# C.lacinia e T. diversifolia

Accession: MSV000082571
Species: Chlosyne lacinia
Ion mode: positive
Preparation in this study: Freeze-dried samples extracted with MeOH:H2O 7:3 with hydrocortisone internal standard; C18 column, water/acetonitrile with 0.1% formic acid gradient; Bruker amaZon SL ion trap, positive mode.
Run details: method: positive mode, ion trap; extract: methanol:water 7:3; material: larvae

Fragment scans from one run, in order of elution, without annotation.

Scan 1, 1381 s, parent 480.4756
{"m_z": [462.386,339.397,265.331,419.350],
 "height": [100,70,13,7]}

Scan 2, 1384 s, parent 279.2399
{"m_z": [219.154,149.132,205.060,201.123],
 "height": [100,32,22,13]}

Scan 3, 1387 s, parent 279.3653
{"m_z": [219.172,149.079,201.159,205.137,243.226,261.262],
 "height": [100,28,21,15,3,3]}

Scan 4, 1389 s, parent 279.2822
{"m_z": [219.131,149.154,201.163,205.174,220.273],
 "height": [100,29,23,17,3]}

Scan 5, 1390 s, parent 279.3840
{"m_z": [219.135,149.083,201.223,205.083,119.148],
 "height": [100,33,17,10,4]}

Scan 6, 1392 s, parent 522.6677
{"m_z": [504.453,184.160,505.495],
 "height": [100,47,15]}

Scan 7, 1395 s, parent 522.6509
{"m_z": [504.443,184.159,505.453],
 "height": [100,39,12]}

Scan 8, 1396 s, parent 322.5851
{"m_z": [305.300,243.266,304.306,261.257,186.184,163.211,240.226,224.236,252.314,235.117,200.101,214.156,202.211,123.085,187.175,238.223,177.211,175.211,249.242,242.290,212.241,279.305],
 "height": [100,78,72,60,37,27,22,20,19,14,13,13,12,10,10,9,9,8,8,7,7,5]}

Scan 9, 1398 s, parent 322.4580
{"m_z": [243.271,261.303,304.313,305.318,187.193,173.153,242.301,177.175,240.243,163.188,226.253,228.260,168.992,210.187,200.250,213.211,224.272,139.179,165.154,292.181,186.148,233.227],
 "height": [100,81,77,68,25,24,22,20,19,18,18,17,17,15,15,13,12,10,10,7,7,7]}

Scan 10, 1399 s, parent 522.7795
{"m_z": [504.414,184.166,505.421],
 "height": [100,40,29]}

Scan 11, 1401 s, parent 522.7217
{"m_z": [504.456,184.154,505.403,445.305],
 "height": [100,51,27,3]}

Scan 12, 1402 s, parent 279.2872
{"m_z": [219.110,149.116,205.116,201.080,233.163,159.054,165.086,203.211],
 "height": [100,42,31,23,10,5,4,3]}

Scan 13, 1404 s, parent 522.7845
{"m_z": [504.459,184.112,505.423,445.338],
 "height": [100,39,20,4]}

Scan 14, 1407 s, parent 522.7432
{"m_z": [504.451,184.132,505.448],
 "height": [100,45,32]}

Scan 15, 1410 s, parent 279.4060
{"m_z": [219.094,149.114,201.104,255.961,205.003,191.179,257.247,205.215,243.257],
 "height": [100,35,15,5,4,4,4,4,3]}

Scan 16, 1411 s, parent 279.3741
{"m_z": [219.118,149.086,205.141,201.162],
 "height": [100,29,15,9]}

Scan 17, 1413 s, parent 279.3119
{"m_z": [219.142,149.120,205.145,201.131,223.091,243.180,167.023,237.273],
 "height": [100,37,16,12,6,5,5,5]}

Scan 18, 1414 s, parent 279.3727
{"m_z": [219.102,149.138,205.103,201.154],
 "height": [100,21,20,20]}

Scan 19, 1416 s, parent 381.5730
{"m_z": [243.197,215.179,261.169,275.190,181.181,197.170,201.186,225.165,293.231,163.206,187.075,279.169,169.132,179.170,244.172,199.208,217.158,233.145,205.171,229.151,207.114,226.095],
 "height": [100,93,59,38,37,36,23,23,18,17,12,11,9,8,7,7,7,6,6,6,5,5]}

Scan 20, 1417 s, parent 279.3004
{"m_z": [219.148,201.163,149.104,205.144,261.214],
 "height": [100,27,17,15,4]}

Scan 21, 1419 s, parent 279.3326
{"m_z": [219.111,149.134,205.147,201.054,173.057],
 "height": [100,25,16,8,5]}

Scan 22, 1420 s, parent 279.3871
{"m_z": [219.107,149.081,205.052,201.129,207.088,223.232,191.179,256.023],
 "height": [100,48,18,17,8,6,4,3]}

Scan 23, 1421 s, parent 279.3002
{"m_z": [219.108,149.147,201.138,205.091,270.837,173.103,211.055,261.304,223.167],
 "height": [100,32,21,15,13,8,5,5,4]}

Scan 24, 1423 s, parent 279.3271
{"m_z": [219.106,149.145,201.228,205.113,167.065],
 "height": [100,44,17,9,3]}

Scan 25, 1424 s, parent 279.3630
{"m_z": [219.158,149.123,201.083,205.062,197.180],
 "height": [100,48,20,16,3]}

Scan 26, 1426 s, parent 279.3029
{"m_z": [219.147,149.089,205.164,201.092,204.777],
 "height": [100,45,22,15,6]}

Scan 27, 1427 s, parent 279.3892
{"m_z": [219.133,149.122,201.134,205.133,261.266,233.273],
 "height": [100,35,17,16,8,4]}

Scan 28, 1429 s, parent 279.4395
{"m_z": [219.156,149.119,205.155,243.148,201.071,191.109],
 "height": [100,36,16,4,4,4]}

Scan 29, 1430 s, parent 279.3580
{"m_z": [219.132,149.146,205.123,201.092,243.131,205.221,259.867],
 "height": [100,53,28,13,4,3,3]}

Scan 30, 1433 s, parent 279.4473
{"m_z": [219.110,149.154,205.107,201.148,225.055,147.117],
 "height": [100,39,18,9,4,3]}
